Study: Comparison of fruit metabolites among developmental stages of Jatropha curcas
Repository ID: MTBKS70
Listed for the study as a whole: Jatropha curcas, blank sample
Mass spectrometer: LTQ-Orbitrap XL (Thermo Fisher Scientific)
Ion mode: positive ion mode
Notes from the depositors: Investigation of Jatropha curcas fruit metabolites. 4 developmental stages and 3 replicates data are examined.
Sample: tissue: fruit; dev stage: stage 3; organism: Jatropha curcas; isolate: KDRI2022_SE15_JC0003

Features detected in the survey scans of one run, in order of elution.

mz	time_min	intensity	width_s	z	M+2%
235.187	20.77	5.8e4	9	1	-
1123.678	20.77	5.3e4	31	1	27
167.013	20.77	4.6e4	30	-	-
415.198	20.77	4.0e4	18	-	-
302.207	20.80	4.0e5	9	1	-
541.281	20.80	1.8e5	28	-	-
849.761	20.80	1.3e5	9	3	-
481.229	20.80	9.1e4	7	-	-
520.333	20.80	8.8e4	9	-	-
1274.138	20.80	8.2e4	7	2	-
541.615	20.80	6.7e4	32	-	-
1118.723	20.80	6.0e4	23	1	-
235.175	20.80	5.8e4	57	-	-
130.526	20.80	5.2e4	11	-	-
201.008	20.80	5.0e4	30	-	-
129.127	20.83	2.5e5	6	-	-
818.412	20.83	1.9e5	40	2	-
619.093	20.83	1.4e5	11	-	-
941.090	20.83	7.6e4	12	1	-
411.700	20.83	5.7e4	20	-	-
806.141	20.83	5.4e4	19	-	-
389.217	20.83	4.9e4	7	-	-
316.223	20.86	9.3e4	7	-	-
644.054	20.86	8.0e4	12	1	-
1015.090	20.86	7.0e4	12	1	-
633.072	20.86	6.9e4	14	1	-
182.985	20.86	4.7e4	54	-	-
467.082	20.86	3.8e4	14	-	-
1189.083	20.89	7.5e4	12	1	-
1089.069	20.89	5.3e4	14	1	-
1173.048	20.89	3.8e4	16	1	-
491.118	20.92	3.9e5	10	1	-
381.185	20.92	1.5e5	8	-	-
508.145	20.92	6.8e4	8	-	-
473.108	20.92	4.4e4	8	-	-
112.120	20.95	1.9e5	10	-	-
147.138	20.95	1.4e5	10	-	-
339.108	20.95	9.6e4	10	1	-
897.209	20.95	8.5e4	7	-	-
412.218	20.97	3.4e5	10	1	-
1417.187	20.97	2.1e5	8	1	31
789.115	20.97	7.1e4	8	-	-
235.176	20.97	6.9e4	32	-	-
1115.216	20.97	6.1e4	8	1	-
373.113	20.97	5.9e4	7	-	-
197.081	20.97	4.9e4	12	-	-
217.073	20.97	4.0e4	8	-	-
295.102	20.97	3.8e4	14	-	-
383.207	21.00	6.0e4	8	-	-
481.098	21.03	1.6e5	8	1	-
265.143	21.03	7.2e4	10	-	-
545.046	21.06	1.9e5	38	-	-
279.170	21.06	1.5e5	15	1	-
1294.455	21.06	7.1e4	40	-	-
553.032	21.06	6.3e4	18	-	-
412.174	21.06	5.6e4	8	-	-
1008.044	21.06	5.2e4	42	-	-
1295.958	21.06	4.3e4	33	-	-
863.639	21.09	1.1e5	45	1	-
799.019	21.09	6.6e4	35	1	-
360.213	21.09	6.3e4	8	-	-
817.073	21.09	6.3e4	35	1	-
1030.088	21.09	5.5e4	35	-	-
815.094	21.11	1.4e5	15	1	17
1155.101	21.11	1.2e5	10	1	23
799.103	21.11	6.7e4	13	1	-
785.084	21.11	5.7e4	18	1	-
532.519	21.11	4.2e4	25	2	-
988.117	21.14	3.9e5	42	1	-
991.067	21.14	2.5e5	45	1	15
1007.041	21.14	1.1e5	47	-	-
799.095	21.14	1.1e5	10	-	-
545.547	21.14	9.0e4	43	2	-
397.169	21.17	9.5e4	8	2	-
1081.077	21.17	4.3e4	45	-	-
784.060	21.17	4.1e4	26	-	-
465.233	21.17	4.0e4	10	-	-
797.083	21.20	2.1e5	10	1	-
1029.085	21.20	8.9e4	35	2	-
138.055	21.25	9.4e4	12	-	-
799.004	21.25	3.8e4	30	-	-
806.141	21.28	1.6e5	10	1	-
783.057	21.31	1.7e5	31	-	-
235.184	21.31	6.7e4	17	-	-
1028.122	21.31	5.9e4	38	1	-
1186.666	21.31	5.7e4	25	-	-
289.165	21.31	4.6e4	8	-	-
537.057	21.34	5.8e4	42	-	-
769.089	21.34	5.0e4	10	1	-
800.038	21.34	4.5e4	33	-	-
1037.071	21.34	4.4e4	31	-	-
800.098	21.34	4.0e4	33	-	-
1099.107	21.34	3.8e4	50	-	-
863.974	21.36	9.9e4	38	-	-
1021.038	21.39	5.4e4	45	-	-
524.532	21.42	5.2e4	45	-	-
943.105	21.42	5.0e4	15	-	-
553.264	21.42	4.6e4	8	-	-
1186.333	21.42	4.5e4	15	-	-
799.030	21.45	1.1e5	33	-	-
